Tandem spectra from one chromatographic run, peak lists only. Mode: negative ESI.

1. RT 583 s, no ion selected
strong (>30%): 302.2 321.2 358.9 403.2 559.9 637.5
medium (5-30%): 371.2 379.2 390.8 463.5 471.0 510.4 573.0 580.5

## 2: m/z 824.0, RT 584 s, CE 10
strong (>30%): 355.1 398.9 455.9 488.1 489.8 507.9 513.9 529.8 537.9 599.9 643.9 743.9 783.9 803.8

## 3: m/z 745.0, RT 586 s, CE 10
strong (>30%): 435.0 489.0 540.9 560.9 618.9 664.9 684.9 704.9 724.9 744.9 745.3
medium (5-30%): 493.0 500.9 556.9

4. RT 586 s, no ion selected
strong (>30%): 315.0 323.4 341.1 359.1 581.0 648.0 692.0 718.0 778.0 805.0
medium (5-30%): 301.7 335.0 664.3 822.1

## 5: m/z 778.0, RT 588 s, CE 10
strong (>30%): 255.2 406.1 454.0 465.9 605.3 634.0 657.9 677.9 697.8 717.9 718.5 738.1 757.9 777.9

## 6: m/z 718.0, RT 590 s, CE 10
strong (>30%): 312.3 313.3 494.0 617.9 637.9 697.9 717.9 718.3
medium (5-30%): 401.0 454.0 513.9 557.9 577.9 597.9

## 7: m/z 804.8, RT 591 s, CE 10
strong (>30%): 255.2 299.3 328.9 401.1 422.9 493.1 506.2 516.9 577.0 596.9 744.4 744.9 784.9 804.8

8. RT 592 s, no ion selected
strong (>30%): 323.0 337.8 402.8 718.2 804.7 976.0
medium (5-30%): 359.2 363.8 386.6 492.0 508.0 546.2 910.1 993.8

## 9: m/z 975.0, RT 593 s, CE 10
strong (>30%): 216.0 345.0 393.0 395.1 413.0 426.9 515.7 526.9 602.9 620.9 682.9 790.9 807.0 956.9

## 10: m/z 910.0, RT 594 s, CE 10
strong (>30%): 153.0 169.1 171.0 312.2 319.0 513.1 523.8 580.2 626.0 677.9 686.0 829.8 869.9 890.0

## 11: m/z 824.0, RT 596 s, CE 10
strong (>30%): 367.0 465.0 474.9 536.1 537.9 557.9 583.9 591.9 616.0 639.9 743.9 763.9 783.9 823.8

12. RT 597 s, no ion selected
strong (>30%): 301.3 359.2 379.6 561.2 580.1 598.0 682.0 778.7 825.0
medium (5-30%): 399.1 525.5 572.2 637.8 808.8

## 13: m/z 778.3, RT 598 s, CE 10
strong (>30%): 255.2 297.9 347.1 363.0 412.9 480.3 530.0 533.9 545.9 653.0 715.8 718.4 757.8 778.0

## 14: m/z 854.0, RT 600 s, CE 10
strong (>30%): 333.0 453.0 461.8 463.0 493.9 530.0 533.9 587.9 609.9 645.8 734.0 749.9 834.0 854.1

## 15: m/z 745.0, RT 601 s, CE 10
strong (>30%): 329.0 355.1 390.9 425.0 453.0 476.9 491.0 744.9 745.4
medium (5-30%): 459.0 537.0 578.9 599.0 600.9

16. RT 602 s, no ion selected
strong (>30%): 319.8 358.9 455.0 530.8 709.2 718.0 803.1 824.7
medium (5-30%): 302.4 339.0 387.2 468.5 664.4 694.4

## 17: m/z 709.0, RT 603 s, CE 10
strong (>30%): 335.0 359.0 389.0 395.0 420.9 442.9 484.9 504.9 524.9 544.9 628.9 648.9 688.9 708.9

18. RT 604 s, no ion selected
strong (>30%): 303.6 320.6 343.0 358.5 385.6 422.4 427.8 481.8 554.0 581.4 664.6 690.9
medium (5-30%): 418.9 709.5

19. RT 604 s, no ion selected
strong (>30%): 301.7 314.8 353.5 359.0 510.0 584.8 708.8 719.2 804.0
medium (5-30%): 384.6 412.9 427.3 445.0 552.6

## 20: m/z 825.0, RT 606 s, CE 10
strong (>30%): 420.9 472.9 506.9 540.9 561.0 620.9 640.9 658.9 680.9 684.9 744.9 765.0 804.9 824.9

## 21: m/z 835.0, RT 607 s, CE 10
strong (>30%): 365.0 448.9 476.9 482.9 504.9 530.9 586.8 646.9 650.9 734.8 814.9 817.0 834.8 835.4

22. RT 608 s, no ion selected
strong (>30%): 328.8 342.1 358.0 384.3 399.8 709.0
medium (5-30%): 354.3 418.3 448.7 526.6 637.0 651.0 660.7 746.0

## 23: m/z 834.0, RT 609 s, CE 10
strong (>30%): 307.1 327.3 329.2 433.0 455.9 527.9 554.0 561.9 593.9 629.8 673.9 813.9 833.9 834.3

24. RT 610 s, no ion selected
strong (>30%): 316.7 340.5 359.1 398.8 419.2 436.0 532.0 657.0 709.1
medium (5-30%): 379.1 387.0 693.0 719.7 824.3

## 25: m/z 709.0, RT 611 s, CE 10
strong (>30%): 255.3 504.9 524.9 608.9 668.9 688.9 708.9
medium (5-30%): 254.3 401.1 485.0 549.0 588.9 628.9 648.9

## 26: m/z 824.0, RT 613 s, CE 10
strong (>30%): 299.0 323.0 364.0 484.9 584.9 599.0 599.9 657.9 703.9 720.0 723.9 763.9 803.9 823.9

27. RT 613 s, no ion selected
strong (>30%): 323.0 335.9 358.8 406.6 419.1 468.4 495.0 596.0 645.9 672.0 709.2 778.4 950.3
medium (5-30%): 657.0

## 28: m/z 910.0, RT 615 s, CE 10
strong (>30%): 151.1 153.1 171.0 255.1 312.2 504.9 578.0 605.8 641.9 721.8 725.9 892.0 909.9 910.3

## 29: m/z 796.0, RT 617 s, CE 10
strong (>30%): 303.3 305.9 349.4 425.9 446.0 628.0 635.8 755.8 796.0
medium (5-30%): 337.1 441.9 632.0 654.0 775.9

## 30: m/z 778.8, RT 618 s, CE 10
strong (>30%): 255.2 307.0 315.1 466.9 494.9 534.9 554.9 574.9 614.9 618.9 718.9 758.9 778.9
medium (5-30%): 470.9

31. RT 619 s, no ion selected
strong (>30%): 314.6 359.3 645.2 709.3 803.2
medium (5-30%): 302.8 353.2 397.5 403.3 427.4 501.5 602.5 667.0 915.0

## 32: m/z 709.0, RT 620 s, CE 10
strong (>30%): 254.2 255.3 464.9 504.9 545.0 568.9 588.9 668.9 688.9 708.9
medium (5-30%): 445.0 484.9 524.9 628.9

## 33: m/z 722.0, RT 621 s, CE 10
strong (>30%): 312.3 701.9 721.9
medium (5-30%): 303.0 309.1 324.0 332.0 457.9 513.9 539.9 542.0 598.0 601.9 641.9

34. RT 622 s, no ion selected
strong (>30%): 358.8 362.6 398.8 492.0 568.8 857.9
medium (5-30%): 302.6 403.8 428.0 559.0 637.0 645.8 762.0 804.5

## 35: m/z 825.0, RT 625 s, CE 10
strong (>30%): 353.0 516.9 520.9 560.9 580.9 600.9 620.9 640.9 664.9 724.9 744.9 764.9 804.8 824.9

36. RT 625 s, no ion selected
strong (>30%): 320.5 359.0 419.2 644.8 672.9 691.6 778.9 790.9 858.1
medium (5-30%): 301.4 398.7 404.0 446.5 458.0

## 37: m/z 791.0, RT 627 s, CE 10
strong (>30%): 339.0 437.0 466.9 503.0 518.9 527.0 531.0 547.0 567.0 626.9 671.0 686.9 770.9 790.8

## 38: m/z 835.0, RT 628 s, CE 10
strong (>30%): 298.0 835.3
medium (5-30%): 354.9 417.2 425.1 547.0 550.9 579.0 590.9 598.5 610.9 631.0 694.9 794.8

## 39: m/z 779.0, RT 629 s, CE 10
strong (>30%): 474.9 534.9 574.9 595.0 612.8 639.0 678.9 718.8 738.9 758.9 778.9
medium (5-30%): 554.9 659.0 674.9

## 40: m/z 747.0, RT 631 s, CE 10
strong (>30%): 391.1 427.1 462.9 483.1 487.0 490.0 502.9 542.9 562.9 586.9 606.9 622.9 687.4 746.9

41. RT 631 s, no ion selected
strong (>30%): 358.8 370.5 381.1 636.0 647.9 747.4 762.0
medium (5-30%): 302.7 338.5 342.6 492.6 804.9 832.2 852.4

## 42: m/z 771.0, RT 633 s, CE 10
strong (>30%): 407.0 446.0 486.9 526.9 546.9 567.0 587.0 606.9 650.9 670.9 690.9 730.9 750.9 770.9

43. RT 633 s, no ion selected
strong (>30%): 358.9 399.1 418.7 471.2 673.0 747.1 777.8 805.4
medium (5-30%): 301.3 478.5 580.0 694.5 759.8 866.0

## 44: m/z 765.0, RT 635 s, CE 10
strong (>30%): 520.9 560.9 580.9 764.9
medium (5-30%): 327.0 474.9 540.9 618.9 644.9 664.9 685.0 704.8 724.9 744.9

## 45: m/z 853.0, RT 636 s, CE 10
strong (>30%): 411.0 432.9 442.9 484.9 505.0 549.0 562.8 573.0 586.8 604.9 609.0 646.9 665.0 852.9

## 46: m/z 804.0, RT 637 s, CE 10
strong (>30%): 113.0 381.0 472.0 494.2 543.9 575.0 579.9 666.0 703.8 803.9
medium (5-30%): 113.4 474.0 599.9 804.3

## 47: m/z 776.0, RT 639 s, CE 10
strong (>30%): 253.3 303.2 315.0 405.9 422.9 490.1 547.9 572.0 606.0 656.1 695.9 716.4 735.9 775.9

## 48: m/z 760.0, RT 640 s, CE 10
strong (>30%): 253.2 281.2 297.2 442.9 450.2 471.9 599.9 740.0 759.9 760.1 760.3
medium (5-30%): 283.3 327.2 430.0

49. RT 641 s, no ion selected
strong (>30%): 313.4 358.7 398.1 405.1 422.9 531.9 569.8 664.4 719.9 748.8 772.0 807.0
medium (5-30%): 304.0 579.0

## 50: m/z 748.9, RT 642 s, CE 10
strong (>30%): 227.2 253.2 478.2 688.3
medium (5-30%): 420.9 452.2 453.3 480.9 522.8 565.0 584.9 668.9 688.9 748.9

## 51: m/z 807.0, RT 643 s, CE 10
strong (>30%): 401.0 409.2 419.3 495.0 515.0 538.9 542.9 582.9 620.9 623.0 640.8 649.0 726.9 787.0

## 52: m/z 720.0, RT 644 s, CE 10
strong (>30%): 253.3 515.9 559.9 595.8 660.4 700.0 719.9 720.4
medium (5-30%): 326.0 404.9 466.9 475.9 480.0 496.0

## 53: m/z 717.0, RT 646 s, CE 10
strong (>30%): 319.0 361.0 379.0 431.0 452.9 479.0 498.9 593.0 676.9 698.9 716.9 717.1
medium (5-30%): 493.0 513.0

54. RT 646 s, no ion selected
strong (>30%): 322.7 325.9 340.8 358.8 379.0 399.4 405.2 564.0 689.6 748.9 766.1 806.7
medium (5-30%): 368.3 609.2

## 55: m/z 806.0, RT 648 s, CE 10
strong (>30%): 391.2 409.2 719.3
medium (5-30%): 255.2 409.9 476.9 511.9 533.9 542.1 578.0 582.1 706.0 765.9 805.9

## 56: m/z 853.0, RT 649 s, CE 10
strong (>30%): 472.9 548.9 568.9 587.0 588.9 608.9 628.9 668.9 688.9 772.9 793.0 812.9 832.9 852.9

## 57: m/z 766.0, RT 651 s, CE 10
strong (>30%): 303.2 375.0 408.0 409.8 428.9 470.0 495.9 561.9 565.5 625.8 666.0 705.9 725.9 766.0

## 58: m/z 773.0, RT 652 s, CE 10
strong (>30%): 425.0 438.9 456.9 484.9 505.1 508.9 531.1 544.9 568.9 587.0 712.9 752.9 772.9 773.3

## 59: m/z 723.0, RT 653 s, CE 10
strong (>30%): 227.2 395.1 403.0 438.0 453.1 455.0 475.0 478.9 518.9 539.0 559.0 578.9 602.9 722.9

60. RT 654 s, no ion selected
strong (>30%): 302.4 322.6 359.1 399.0 689.0 737.8 748.7 786.2 807.0
medium (5-30%): 343.1 458.4 474.5 661.9 776.1

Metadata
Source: Mus musculus
MS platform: ABI Sciex 5500 QTrap
Time: embryonic day 18.5
Method: precursor scan 255, negative mode, C18
Genotype: Gpx4 knockout
Material: embryonic eye lens
Run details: sample source: Eye lens tissue
Dataset: Deficiency in glutathione peroxidase 4 (GPX4) results in abnormal lens development and newborn cataract
Repository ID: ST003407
